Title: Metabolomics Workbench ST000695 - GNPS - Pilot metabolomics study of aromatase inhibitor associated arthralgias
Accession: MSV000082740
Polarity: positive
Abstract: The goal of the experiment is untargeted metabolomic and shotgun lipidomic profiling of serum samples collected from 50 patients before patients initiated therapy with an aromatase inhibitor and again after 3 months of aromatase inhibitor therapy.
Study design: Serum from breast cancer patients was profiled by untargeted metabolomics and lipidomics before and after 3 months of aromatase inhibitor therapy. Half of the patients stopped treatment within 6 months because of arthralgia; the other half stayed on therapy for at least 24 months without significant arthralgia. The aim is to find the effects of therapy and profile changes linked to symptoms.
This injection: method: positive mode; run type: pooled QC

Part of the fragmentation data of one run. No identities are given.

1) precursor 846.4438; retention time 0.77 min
415.2107 100
432.2374 34
846.4412 11
119.0861 10
281.1394 7

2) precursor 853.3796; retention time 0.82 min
438.1970 100
437.1935 70
439.2007 65

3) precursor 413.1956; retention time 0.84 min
413.1936 100
133.0654 93
279.1209 32
293.0067 31
232.9813 21
250.9926 17
129.0538 11
119.0854 8
279.1393 8
263.1476 7
311.0109 7
396.2973 7
107.0873 6
151.0705 5
135.0803 5
353.0201 5
59.0508 4
395.1873 4
353.0506 4
353.2336 4
55.0579 3
159.1104 3
111.0452 3

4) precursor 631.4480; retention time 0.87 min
437.1929 100
631.4550 86
622.9346 6

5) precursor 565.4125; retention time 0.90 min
565.4127 100
556.8945 17
371.0541 12
195.0372 8
509.2108 5
449.1465 5
505.1679 4
563.6015 4
505.3211 4
191.1279 4
59.0620 4
505.2074 4
189.1504 3
453.1666 3
147.1003 3
159.1394 3
439.2877 3
529.0903 3
145.1252 3
89.0622 3
203.1666 2
103.0773 2
133.0918 2
205.1333 2
196.0414 2
449.1611 1
407.1342 1
509.2263 1
353.0413 1
115.1137 1
393.0895 1
548.3958 1
295.0044 1
503.3296 1
177.1077 1
263.7067 1

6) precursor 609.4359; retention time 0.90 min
195.0362 100
609.4394 44
116.9678 8
600.9247 5

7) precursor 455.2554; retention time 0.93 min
455.2543 100
59.0628 33

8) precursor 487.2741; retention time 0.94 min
59.0627 100
470.2727 76
427.1367 40
416.3669 26
73.0745 24
119.0881 22
195.0357 11
69.0718 6
445.0182 5

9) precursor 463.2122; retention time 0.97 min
463.2130 100
59.0623 21
422.1781 7
381.1111 4
454.8293 3
342.0208 3
342.9946 2
418.2276 2
403.1341 2
421.1758 1
365.1319 1
119.0852 1
200.9760 1
446.2303 1
427.3152 1
262.9814 1
430.0898 1
383.3149 1
178.1252 1
195.0331 1
300.9230 1
115.1105 1
137.0894 1
241.0621 1

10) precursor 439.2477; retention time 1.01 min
119.0863 100
439.2466 75
261.1079 41
133.0620 19
214.9538 11
421.3296 11
359.0201 8
368.3037 7
261.1277 5
195.0356 5
207.1799 5
297.1880 4
256.9539 4
256.9720 4

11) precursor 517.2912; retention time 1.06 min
433.1887 100
59.0641 67
456.9428 31
457.2225 15
337.2090 13
120.0863 12

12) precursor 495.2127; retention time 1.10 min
495.2126 100
184.0731 59
185.0850 11
374.9935 6
435.1913 2

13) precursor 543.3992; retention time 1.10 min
543.4000 100
184.0737 85
525.3107 23
104.1090 19
525.3354 17
185.0790 15
487.1129 12
526.4038 11
159.1375 11
86.0963 9
230.2486 9
105.1144 8
437.1898 7
526.1888 6
258.1131 6
473.1385 6
541.5978 6
231.2537 5
470.1277 5
541.6887 5
145.1241 5
423.1351 4
534.8861 4
483.1821 4
470.1049 4
441.1619 3
377.2907 3
124.9968 3
177.1152 3
166.0627 3

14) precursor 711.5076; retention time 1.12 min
711.5072 100
614.4827 13
415.2086 11
703.0012 7
159.1368 3
233.1746 2
147.1013 2
59.0562 2
694.4135 2
119.0866 2
59.0530 1
694.4711 1

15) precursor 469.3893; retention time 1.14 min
184.0728 100
451.2999 56
185.0765 31
415.3602 22
275.2784 21
433.3677 20
104.1054 19
274.2714 15
391.3472 12
86.0952 8
105.1125 8
451.3729 6
416.3366 6
166.0614 5
286.2384 5
125.0027 4
392.2314 4
104.1207 3

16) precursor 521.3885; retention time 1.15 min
521.3820 100
504.2306 49
512.8873 18
512.8624 8
448.1802 7
103.0735 7
195.0265 5
195.0422 5
354.1930 4
293.1939 4
59.0609 3
159.1381 2

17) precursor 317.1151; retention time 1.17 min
317.1144 100
282.2548 23
256.9646 22
300.2605 18
264.2383 8
274.9742 7
98.9781 5
67.0562 4
246.2317 4
58.0793 3
136.9258 3
81.0733 3
196.9402 2
123.1189 2
148.1196 1
137.1323 1
120.0927 1
256.2288 1

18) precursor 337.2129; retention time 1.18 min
59.0635 100
337.2115 90
279.0903 25
133.0661 11
295.0356 7
159.1188 5

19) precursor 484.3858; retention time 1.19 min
467.3705 100
484.3863 90
449.3622 45
431.3531 39
327.2014 23
403.3561 21
413.3445 21
89.0606 11
133.0844 10
221.1340 8
389.3478 7
263.2329 5
421.3713 5
319.2246 4
317.2515 4
283.1652 4
303.2334 3
284.1837 3
273.2312 3

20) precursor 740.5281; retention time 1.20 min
740.5276 100
358.2194 14
344.2135 10
460.2815 6
159.1428 3
358.2027 3
103.0761 2
115.1142 2
147.0985 1

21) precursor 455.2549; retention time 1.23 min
455.2575 100
59.0629 73
401.3394 9
446.8330 9
419.3477 7
395.0003 4

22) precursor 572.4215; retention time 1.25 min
572.4222 100
563.8942 21
184.0757 10
555.4285 10
295.2225 9
274.2778 8
470.2445 6
537.4150 4
239.1586 4
59.0645 4
145.1201 3
133.0864 3
177.1090 3
292.7202 2
89.0581 2
179.1362 2
173.1537 2
555.4089 2
537.4012 1
59.0532 1
191.1199 1
119.0842 1
101.0970 1

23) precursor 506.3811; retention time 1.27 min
497.8676 100
184.0722 61
489.3056 47
163.0755 33
159.1364 16
447.1989 14
361.2993 12
83.0987 12

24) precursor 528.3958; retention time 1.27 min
493.3849 100
511.3917 68
519.8746 60
511.3433 51
385.2671 45
475.3748 43
387.2747 30
457.3707 30
439.3491 25
447.3747 24
510.2905 22
145.1215 22
177.1139 21
239.1590 20
387.2964 19
469.1733 17
386.2579 15
313.2291 14
386.2851 12
133.0901 11
351.2566 11
189.1629 11
335.2734 11
205.1465 9
121.0628 9
468.3880 9
171.1070 8
59.0512 8
159.1378 7
151.1484 7
103.0775 7
187.1746 5
59.0585 5
493.4162 4
121.1062 4
101.0976 4

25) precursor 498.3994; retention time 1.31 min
498.3967 100
481.3820 26
327.1984 23
478.3309 15
133.0885 8
403.0178 6
316.9021 5
385.0017 4
372.9709 4
344.9351 4
89.0623 4
327.2148 3
223.1694 3
239.1497 2
59.0638 2

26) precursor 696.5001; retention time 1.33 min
696.4986 100
623.1463 17
679.3783 14
195.0403 13
634.2205 12
688.0154 8
606.2861 6
358.2108 5
367.1906 5
358.2375 5
687.9895 4
254.0895 4
502.2931 3
329.7397 3
133.0834 3
235.1572 2
184.0699 2
173.1503 2
59.0521 2
57.0740 1
119.0876 1

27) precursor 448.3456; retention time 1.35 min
431.1740 100
448.3421 46
375.1110 20
319.0475 10
335.1836 8
223.0542 7
279.1093 4
271.2043 3

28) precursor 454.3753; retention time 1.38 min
454.3796 100
283.1750 82
89.0604 23
419.3311 20
133.0849 17
437.3334 15
177.1169 15
437.3810 14
149.0247 10
401.3257 10
437.1957 8
239.1519 8
437.3545 6
101.0583 6
217.1439 4
59.0652 3

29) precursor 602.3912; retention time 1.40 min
544.3376 100
602.3881 15
184.0744 9
526.3337 6
104.1093 3

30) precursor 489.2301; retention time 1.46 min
489.2284 100
59.0628 35
472.2769 5
392.3381 4
416.2197 3
133.0634 3
250.1169 3
249.1104 3
409.3752 2
195.0349 2
119.0846 2
105.0705 2
429.0875 2
134.0664 2
391.3402 2
409.1812 1
211.0766 1
237.0880 1
